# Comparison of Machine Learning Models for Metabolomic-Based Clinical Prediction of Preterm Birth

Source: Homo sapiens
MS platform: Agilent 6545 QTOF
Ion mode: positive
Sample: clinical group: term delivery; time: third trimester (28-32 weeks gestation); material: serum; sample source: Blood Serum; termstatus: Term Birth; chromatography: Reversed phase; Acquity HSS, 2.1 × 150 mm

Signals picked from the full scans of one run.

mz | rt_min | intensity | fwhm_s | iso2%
247.131 | 6.64 | 5.2e2 | 15 | -
192.174 | 6.64 | 4.8e2 | 4 | -
156.138 | 6.65 | 7.2e2 | 4 | -
269.114 | 6.65 | 1.5e3 | 4 | -
566.358 | 6.65 | 8.7e2 | 9 | -
427.265 | 6.66 | 1.2e3 | 4 | -
225.110 | 6.66 | 4.5e2 | 2 | -
401.167 | 6.67 | 2.0e3 | 3 | -
142.562 | 6.67 | 1.8e3 | 4 | -
227.125 | 6.67 | 1.6e3 | 4 | -
109.101 | 6.68 | 1.7e3 | 3 | -
289.095 | 6.68 | 8.9e2 | 4 | -
610.384 | 6.68 | 7.9e2 | 9 | -
131.001 | 6.68 | 6.8e2 | 4 | -
331.151 | 6.68 | 8.6e2 | 5 | -
653.407 | 6.69 | 3.1e3 | 8 | -
311.145 | 6.69 | 7.1e2 | 12 | -
654.409 | 6.71 | 7.0e2 | 8 | -
698.436 | 6.71 | 5.2e2 | 8 | -
248.128 | 6.72 | 1.7e3 | 4 | -
375.234 | 6.72 | 1.5e3 | 5 | -
271.115 | 6.73 | 2.1e3 | 6 | -
295.151 | 6.74 | 1.7e3 | 6 | -
360.211 | 6.74 | 1.3e3 | 9 | -
265.177 | 6.74 | 6.8e2 | 5 | -
208.133 | 6.74 | 1.4e3 | 4 | -
253.177 | 6.74 | 5.9e2 | 4 | -
697.433 | 6.75 | 1.6e3 | 8 | -
301.162 | 6.75 | 6.0e2 | 6 | -
107.966 | 6.75 | 4.9e2 | 32 | -
741.459 | 6.76 | 9.2e2 | 8 | -
148.562 | 6.76 | 7.4e2 | 4 | -
199.132 | 6.76 | 7.3e2 | 4 | -
253.140 | 6.77 | 1.1e3 | 4 | -
261.109 | 6.77 | 9.7e2 | 3 | -
239.125 | 6.77 | 5.2e2 | 4 | -
237.146 | 6.77 | 2.0e3 | 4 | -
382.224 | 6.77 | 1.9e3 | 8 | -
177.089 | 6.77 | 8.7e2 | 4 | -
419.260 | 6.78 | 8.9e2 | 7 | -
241.151 | 6.78 | 5.0e2 | 3 | -
334.237 | 6.79 | 1.7e3 | 3 | -
237.109 | 6.79 | 1.6e3 | 7 | -
193.120 | 6.79 | 1.7e3 | 4 | -
112.059 | 6.79 | 6.8e2 | 2 | -
404.237 | 6.80 | 1.9e3 | 8 | -
226.974 | 6.80 | 6.9e2 | 4 | -
219.174 | 6.80 | 5.6e2 | 8 | -
316.247 | 6.81 | 6.7e2 | 5 | -
785.484 | 6.81 | 5.4e2 | 8 | -
205.083 | 6.81 | 4.4e2 | 13 | -
123.080 | 6.81 | 7.5e2 | 14 | -
217.081 | 6.82 | 8.2e2 | 3 | -
155.107 | 6.82 | 5.2e2 | 7 | -
147.063 | 6.82 | 4.5e2 | 3 | -
210.146 | 6.82 | 3.0e3 | 3 | -
183.101 | 6.82 | 9.9e2 | 14 | -
404.739 | 6.82 | 8.3e2 | 8 | -
188.164 | 6.83 | 1.2e3 | 4 | -
345.187 | 6.83 | 5.5e2 | 4 | -
426.250 | 6.83 | 1.6e3 | 9 | -
126.549 | 6.83 | 1.0e3 | 3 | -
339.177 | 6.84 | 5.5e2 | 6 | -
269.136 | 6.84 | 6.5e2 | 4 | -
426.752 | 6.86 | 7.2e2 | 8 | -
142.976 | 6.86 | 4.9e2 | 75 | -
448.263 | 6.86 | 1.3e3 | 10 | -
327.177 | 6.87 | 1.2e3 | 7 | -
315.177 | 6.88 | 2.8e3 | 3 | -
463.286 | 6.88 | 6.8e2 | 7 | -
295.187 | 6.88 | 4.7e2 | 7 | -
389.213 | 6.88 | 7.7e2 | 7 | -
470.277 | 6.89 | 1.1e3 | 8 | -
492.290 | 6.89 | 8.2e2 | 10 | -
137.096 | 6.90 | 4.9e2 | 7 | -
301.198 | 6.90 | 2.1e3 | 6 | -
259.054 | 6.90 | 9.3e2 | 3 | -
470.778 | 6.90 | 6.8e2 | 6 | -
319.118 | 6.90 | 5.3e2 | 4 | -
323.146 | 6.91 | 4.8e2 | 13 | -
195.138 | 6.92 | 3.0e3 | 7 | -
230.175 | 6.92 | 1.7e3 | 5 | -
514.302 | 6.92 | 6.4e2 | 8 | -
185.117 | 6.92 | 2.1e3 | 3 | -
271.151 | 6.92 | 1.9e3 | 5 | -
203.128 | 6.92 | 1.1e3 | 4 | -
125.096 | 6.92 | 6.2e2 | 4 | -
355.172 | 6.93 | 7.2e2 | 4 | -
157.122 | 6.93 | 4.7e2 | 3 | -
269.172 | 6.93 | 4.7e2 | 9 | -
241.075 | 6.93 | 1.2e3 | 4 | -
289.140 | 6.93 | 6.3e2 | 9 | -
198.185 | 6.93 | 5.9e2 | 4 | -
298.072 | 6.93 | 4.7e2 | 3 | -
411.227 | 6.93 | 4.4e2 | 10 | -
212.019 | 6.94 | 5.8e2 | 4 | -
303.243 | 6.94 | 5.8e2 | 3 | -
241.119 | 6.95 | 5.9e2 | 3 | -
433.240 | 6.95 | 6.6e2 | 8 | -
158.154 | 6.97 | 1.2e3 | 4 | -
279.039 | 6.97 | 1.1e3 | 3 | -
536.315 | 6.97 | 4.6e2 | 7 | -
423.198 | 6.97 | 1.2e3 | 4 | -
193.120 | 6.97 | 1.1e3 | 5 | -
281.135 | 6.97 | 5.6e2 | 6 | -
328.247 | 6.98 | 1.6e3 | 4 | -
313.161 | 6.98 | 1.3e3 | 4 | -
355.208 | 6.98 | 5.0e2 | 3 | -
256.130 | 6.99 | 5.5e2 | 4 | -
90.008 | 6.99 | 9.1e2 | 79 | -
316.248 | 7.00 | 3.3e3 | 3 | -
265.104 | 7.00 | 8.5e2 | 4 | -
195.099 | 7.01 | 4.8e2 | 5 | -
70.012 | 7.02 | 1.7e3 | 86 | -
209.151 | 7.02 | 1.0e3 | 4 | -
253.140 | 7.03 | 1.6e3 | 4 | -
101.949 | 7.03 | 6.5e2 | 64 | -
151.148 | 7.03 | 4.5e2 | 4 | -
283.151 | 7.04 | 1.4e3 | 4 | -
265.141 | 7.05 | 8.7e2 | 17 | -
337.198 | 7.05 | 4.5e2 | 5 | -
233.114 | 7.05 | 1.2e3 | 5 | -
353.193 | 7.05 | 5.2e2 | 6 | -
261.110 | 7.06 | 2.5e3 | 4 | -
535.344 | 7.06 | 1.5e3 | 10 | -
249.146 | 7.06 | 1.4e3 | 17 | -
313.198 | 7.06 | 1.0e3 | 4 | -
353.229 | 7.06 | 5.4e2 | 5 | -
381.187 | 7.06 | 4.4e2 | 16 | -
292.152 | 7.08 | 1.8e3 | 4 | -
292.190 | 7.08 | 6.7e2 | 3 | -
89.008 | 7.08 | 5.7e2 | 60 | -
102.970 | 7.08 | 5.4e2 | 87 | -
237.164 | 7.08 | 5.3e2 | 8 | -
254.174 | 7.09 | 6.3e2 | 5 | -
279.156 | 7.09 | 2.7e3 | 4 | -
623.396 | 7.09 | 2.0e3 | 9 | -
84.959 | 7.09 | 1.8e3 | 86 | -
253.104 | 7.09 | 1.2e3 | 4 | -
491.316 | 7.09 | 9.2e2 | 10 | -
214.179 | 7.09 | 5.2e2 | 8 | -
579.370 | 7.10 | 1.7e3 | 10 | -
68.993 | 7.10 | 1.7e3 | 88 | -
191.164 | 7.10 | 5.5e2 | 4 | -
132.004 | 7.10 | 4.6e2 | 75 | -
285.203 | 7.10 | 9.9e2 | 4 | -
367.218 | 7.11 | 1.3e3 | 10 | -
81.520 | 7.11 | 3.1e3 | 88 | -
251.162 | 7.12 | 7.6e2 | 16 | -
253.177 | 7.13 | 1.6e3 | 4 | -
585.269 | 7.13 | 6.4e2 | 3 | -
279.119 | 7.13 | 6.4e2 | 4 | -
711.448 | 7.13 | 1.5e3 | 9 | -
255.156 | 7.14 | 1.2e3 | 4 | -
367.720 | 7.14 | 5.2e2 | 11 | -
667.422 | 7.15 | 2.1e3 | 9 | -
490.297 | 7.15 | 1.4e3 | 6 | -
423.199 | 7.15 | 7.8e2 | 4 | -
157.083 | 7.15 | 5.0e2 | 40 | -
185.057 | 7.15 | 4.6e2 | 1 | -
163.075 | 7.15 | 3.1e3 | 4 | -
117.069 | 7.15 | 7.6e2 | 3 | -
535.287 | 7.15 | 5.0e2 | 6 | -
270.205 | 7.15 | 4.5e2 | 3 | -
341.193 | 7.15 | 4.5e2 | 4 | -
145.065 | 7.16 | 1.2e3 | 4 | -
142.041 | 7.16 | 1.1e3 | 3 | -
433.259 | 7.16 | 1.9e3 | 9 | -
755.474 | 7.16 | 9.3e2 | 9 | -
123.080 | 7.16 | 4.4e2 | 5 | -
389.232 | 7.17 | 2.0e3 | 9 | -
799.500 | 7.17 | 5.4e2 | 9 | -
411.245 | 7.18 | 2.2e3 | 9 | -
125.096 | 7.18 | 7.4e2 | 4 | -
221.153 | 7.18 | 4.6e2 | 4 | -
376.126 | 7.18 | 4.4e2 | 3 | -
329.104 | 7.18 | 2.0e3 | 3 | -
359.137 | 7.18 | 1.7e3 | 4 | -
239.163 | 7.18 | 1.5e3 | 4 | -
185.569 | 7.18 | 1.3e3 | 4 | -
433.760 | 7.18 | 9.1e2 | 9 | -
430.780 | 7.18 | 5.5e2 | 10 | -
292.211 | 7.18 | 5.3e2 | 3 | -
609.290 | 7.18 | 4.9e2 | 2 | -
381.118 | 7.18 | 4.7e2 | 3 | -
157.070 | 7.19 | 2.9e3 | 3 | -
294.158 | 7.19 | 2.6e3 | 3 | -
587.308 | 7.19 | 1.7e3 | 2 | -
263.161 | 7.19 | 1.6e3 | 5 | -
227.059 | 7.19 | 1.5e3 | 3 | -
328.096 | 7.19 | 1.1e3 | 3 | -
382.144 | 7.19 | 8.7e2 | 4 | -
203.094 | 7.19 | 6.1e2 | 3 | -
158.154 | 7.19 | 2.1e3 | 4 | -
171.102 | 7.19 | 1.1e3 | 4 | -
301.198 | 7.19 | 7.1e2 | 13 | -
499.799 | 7.19 | 5.9e2 | 9 | -
169.594 | 7.19 | 5.0e2 | 4 | -
474.806 | 7.20 | 4.6e2 | 8 | -
320.183 | 7.20 | 4.6e2 | 4 | -
455.271 | 7.21 | 2.0e3 | 9 | -
477.285 | 7.21 | 1.6e3 | 9 | -
373.219 | 7.21 | 1.6e3 | 6 | -
626.352 | 7.21 | 6.0e2 | 4 | -
367.185 | 7.22 | 5.2e2 | 2 | -
321.165 | 7.22 | 4.8e2 | 9 | -
466.314 | 7.22 | 1.7e3 | 3 | -
488.298 | 7.22 | 1.5e3 | 4 | -
252.634 | 7.22 | 7.6e2 | 2 | -
380.278 | 7.22 | 6.6e2 | 4 | -
353.193 | 7.22 | 6.1e2 | 5 | -
253.139 | 7.22 | 4.4e2 | 7 | -
499.296 | 7.23 | 1.2e3 | 11 | -
127.073 | 7.23 | 4.4e2 | 94 | -
311.145 | 7.23 | 4.3e2 | 12 | -
285.166 | 7.24 | 1.1e3 | 6 | -
543.324 | 7.24 | 7.3e2 | 8 | -
489.300 | 7.24 | 5.3e2 | 5 | -
261.144 | 7.25 | 1.7e3 | 6 | -
291.156 | 7.25 | 1.1e3 | 9 | -
239.130 | 7.25 | 6.2e2 | 3 | -
250.177 | 7.25 | 5.9e2 | 3 | -
521.812 | 7.25 | 5.5e2 | 7 | -
188.000 | 7.25 | 2.5e3 | 4 | -
266.145 | 7.25 | 1.7e3 | 3 | -
263.123 | 7.25 | 1.5e3 | 4 | -
175.080 | 7.25 | 8.7e2 | 4 | -
109.101 | 7.25 | 7.6e2 | 4 | -
57.069 | 7.25 | 6.8e2 | 4 | -
157.083 | 7.25 | 5.0e2 | 13 | -
145.122 | 7.25 | 4.7e2 | 3 | -
219.159 | 7.26 | 3.0e3 | 3 | -
330.263 | 7.26 | 2.8e3 | 3 | -
131.001 | 7.26 | 2.6e3 | 4 | -
347.208 | 7.26 | 2.1e3 | 2 | -
170.083 | 7.26 | 1.9e3 | 4 | -
320.101 | 7.26 | 1.2e3 | 4 | -
172.028 | 7.26 | 8.8e2 | 4 | -
521.262 | 7.26 | 6.4e2 | 3 | -
565.337 | 7.26 | 6.0e2 | 8 | -
339.177 | 7.26 | 5.4e2 | 5 | -
266.175 | 7.26 | 4.9e2 | 16 | -
543.825 | 7.26 | 4.5e2 | 8 | -
241.141 | 7.26 | 2.9e3 | 5 | -
127.112 | 7.26 | 1.9e3 | 4 | -
313.096 | 7.26 | 1.1e3 | 4 | -
150.072 | 7.26 | 1.1e3 | 4 | -
246.119 | 7.26 | 8.7e2 | 3 | -
217.119 | 7.26 | 6.4e2 | 5 | -
490.221 | 7.26 | 5.8e2 | 2 | -
140.068 | 7.26 | 4.3e2 | 18 | -
167.143 | 7.27 | 1.3e3 | 3 | -
309.166 | 7.27 | 1.2e3 | 6 | -
318.075 | 7.27 | 4.7e2 | 4 | -
345.224 | 7.27 | 1.2e3 | 11 | -
327.140 | 7.27 | 9.6e2 | 7 | -
521.312 | 7.27 | 9.5e2 | 10 | -
283.151 | 7.28 | 8.0e2 | 5 | -
265.177 | 7.30 | 1.9e3 | 9 | -
445.276 | 7.30 | 1.4e3 | 7 | -
367.184 | 7.30 | 6.0e2 | 4 | -
389.250 | 7.31 | 3.0e3 | 10 | -
462.261 | 7.31 | 4.6e2 | 10 | -
418.235 | 7.31 | 4.8e2 | 11 | -
247.130 | 7.32 | 5.5e2 | 6 | -
219.173 | 7.32 | 4.4e2 | 2 | -
301.117 | 7.32 | 9.7e2 | 3 | -
323.099 | 7.32 | 5.1e2 | 3 | -
91.007 | 7.33 | 5.3e2 | 27 | -
433.275 | 7.34 | 1.9e3 | 11 | -
351.176 | 7.34 | 1.4e3 | 4 | -
185.154 | 7.34 | 1.2e3 | 3 | -
123.116 | 7.34 | 6.0e2 | 3 | -
132.567 | 7.34 | 5.8e2 | 4 | -
337.198 | 7.34 | 5.0e2 | 12 | -
477.300 | 7.35 | 1.3e3 | 11 | -
378.151 | 7.35 | 4.6e2 | 3 | -
247.093 | 7.36 | 7.6e2 | 4 | -
159.554 | 7.36 | 5.3e2 | 4 | -
163.075 | 7.36 | 1.3e3 | 4 | -
239.127 | 7.36 | 1.3e3 | 4 | -
125.986 | 7.37 | 1.5e3 | 75 | -
243.055 | 7.37 | 9.7e2 | 3 | -
390.252 | 7.37 | 6.0e2 | 10 | -
249.110 | 7.37 | 5.6e2 | 6 | -
177.007 | 7.37 | 4.3e2 | 8 | -
296.256 | 7.39 | 1.1e3 | 4 | -
158.154 | 7.39 | 7.6e2 | 4 | -
226.052 | 7.39 | 5.5e2 | 3 | -
222.169 | 7.39 | 4.8e2 | 3 | -
205.143 | 7.40 | 1.4e3 | 4 | -
87.044 | 7.40 | 9.5e2 | 3 | -
218.115 | 7.40 | 4.5e2 | 3 | -
342.263 | 7.41 | 7.8e2 | 4 | -
367.172 | 7.41 | 7.6e2 | 7 | -
239.104 | 7.41 | 4.5e2 | 3 | -
150.072 | 7.41 | 2.8e3 | 8 | -
231.125 | 7.41 | 6.3e2 | 3 | -
237.109 | 7.41 | 5.9e2 | 7 | -
397.182 | 7.41 | 5.0e2 | 5 | -
263.123 | 7.42 | 1.4e3 | 8 | -
112.991 | 7.42 | 6.4e2 | 8 | -
374.166 | 7.42 | 8.6e2 | 4 | -
354.696 | 7.42 | 5.6e2 | 2 | -
483.242 | 7.42 | 5.6e2 | 4 | -
365.125 | 7.43 | 2.6e3 | 4 | 16
275.116 | 7.43 | 2.6e3 | 4 | -
247.121 | 7.43 | 2.5e3 | 4 | -
57.069 | 7.43 | 1.6e3 | 6 | -
248.117 | 7.43 | 1.3e3 | 4 | -
107.966 | 7.43 | 1.2e3 | 4 | -
109.101 | 7.43 | 1.2e3 | 7 | -
388.088 | 7.43 | 1.0e3 | 4 | -
299.146 | 7.43 | 8.6e2 | 6 | -
373.664 | 7.43 | 7.8e2 | 4 | -
223.048 | 7.43 | 6.4e2 | 4 | -
321.084 | 7.43 | 5.8e2 | 4 | -
231.142 | 7.43 | 5.6e2 | 4 | -
183.069 | 7.43 | 5.1e2 | 4 | -
361.069 | 7.43 | 4.9e2 | 3 | -
589.248 | 7.43 | 4.7e2 | 4 | -
381.650 | 7.43 | 4.6e2 | 3 | -
191.996 | 7.43 | 4.4e2 | 4 | -
355.194 | 7.43 | 3.2e3 | 3 | -
461.268 | 7.43 | 2.7e3 | 4 | -
459.292 | 7.43 | 2.6e3 | 4 | -
349.204 | 7.43 | 2.3e3 | 4 | -
339.219 | 7.43 | 2.3e3 | 3 | -
230.144 | 7.43 | 2.0e3 | 4 | -
481.274 | 7.43 | 2.0e3 | 4 | -
240.129 | 7.43 | 1.7e3 | 4 | -
356.195 | 7.43 | 1.1e3 | 3 | -
325.093 | 7.43 | 1.0e3 | 4 | -
366.181 | 7.43 | 9.9e2 | 4 | -
145.122 | 7.43 | 9.2e2 | 5 | -
512.203 | 7.43 | 8.9e2 | 4 | -
357.193 | 7.43 | 6.2e2 | 4 | -
488.226 | 7.43 | 6.1e2 | 4 | -
376.184 | 7.43 | 4.5e2 | 3 | -
319.083 | 7.44 | 2.4e3 | 5 | -
371.098 | 7.44 | 2.0e3 | 4 | -
309.128 | 7.44 | 1.8e3 | 6 | -
475.256 | 7.44 | 1.1e3 | 3 | -
245.620 | 7.44 | 1.1e3 | 3 | -
369.188 | 7.44 | 1.1e3 | 8 | -
349.157 | 7.44 | 9.5e2 | 5 | -
257.106 | 7.44 | 9.4e2 | 5 | -
482.739 | 7.44 | 8.0e2 | 3 | -
456.283 | 7.44 | 7.5e2 | 3 | -
131.929 | 7.44 | 6.9e2 | 7 | -
353.193 | 7.44 | 4.7e2 | 11 | -
359.184 | 7.44 | 4.5e2 | 4 | -
364.118 | 7.44 | 4.5e2 | 6 | -
172.028 | 7.45 | 1.1e3 | 8 | -
276.156 | 7.45 | 5.6e2 | 4 | -
178.069 | 7.45 | 5.5e2 | 7 | -
170.584 | 7.45 | 5.2e2 | 8 | -
230.248 | 7.46 | 9.9e2 | 6 | -
245.116 | 7.47 | 1.4e3 | 5 | -
313.197 | 7.47 | 1.3e3 | 6 | -
325.164 | 7.47 | 8.2e2 | 3 | -
170.083 | 7.47 | 2.6e3 | 8 | -
318.075 | 7.47 | 1.5e3 | 8 | -
279.156 | 7.47 | 9.3e2 | 5 | -
369.224 | 7.47 | 8.2e2 | 3 | -
289.140 | 7.48 | 1.1e3 | 3 | -
239.161 | 7.48 | 5.3e2 | 7 | -
251.125 | 7.48 | 2.1e3 | 7 | -
290.268 | 7.48 | 1.3e3 | 3 | -
293.135 | 7.48 | 9.1e2 | 5 | -
313.097 | 7.48 | 8.6e2 | 8 | -
385.182 | 7.48 | 7.7e2 | 7 | -
307.151 | 7.48 | 7.0e2 | 9 | -
175.079 | 7.49 | 1.4e3 | 8 | -
282.113 | 7.49 | 6.7e2 | 3 | -
367.209 | 7.49 | 4.5e2 | 12 | -
315.177 | 7.50 | 7.8e2 | 4 | -
279.193 | 7.50 | 5.3e2 | 16 | -
249.146 | 7.50 | 1.7e3 | 5 | -
293.172 | 7.50 | 1.4e3 | 9 | -
261.145 | 7.50 | 7.6e2 | 8 | -
311.146 | 7.50 | 6.8e2 | 7 | -
281.134 | 7.50 | 5.9e2 | 8 | -
237.146 | 7.51 | 3.0e3 | 4 | -
359.203 | 7.51 | 8.1e2 | 6 | -
233.113 | 7.51 | 5.6e2 | 9 | -
205.119 | 7.51 | 6.7e2 | 6 | -
223.169 | 7.51 | 5.0e2 | 6 | -
403.229 | 7.52 | 6.7e2 | 8 | -
363.213 | 7.52 | 5.1e2 | 3 | -
211.130 | 7.52 | 2.5e3 | 4 | -
247.130 | 7.52 | 1.6e3 | 4 | -
283.151 | 7.52 | 1.0e3 | 3 | -
277.141 | 7.52 | 9.8e2 | 6 | -
295.187 | 7.52 | 7.8e2 | 8 | -
337.161 | 7.55 | 1.2e3 | 4 | -
451.288 | 7.55 | 4.7e2 | 10 | -
506.305 | 7.55 | 1.6e3 | 10 | -
437.789 | 7.55 | 6.1e2 | 10 | -
813.515 | 7.55 | 4.8e2 | 9 | -
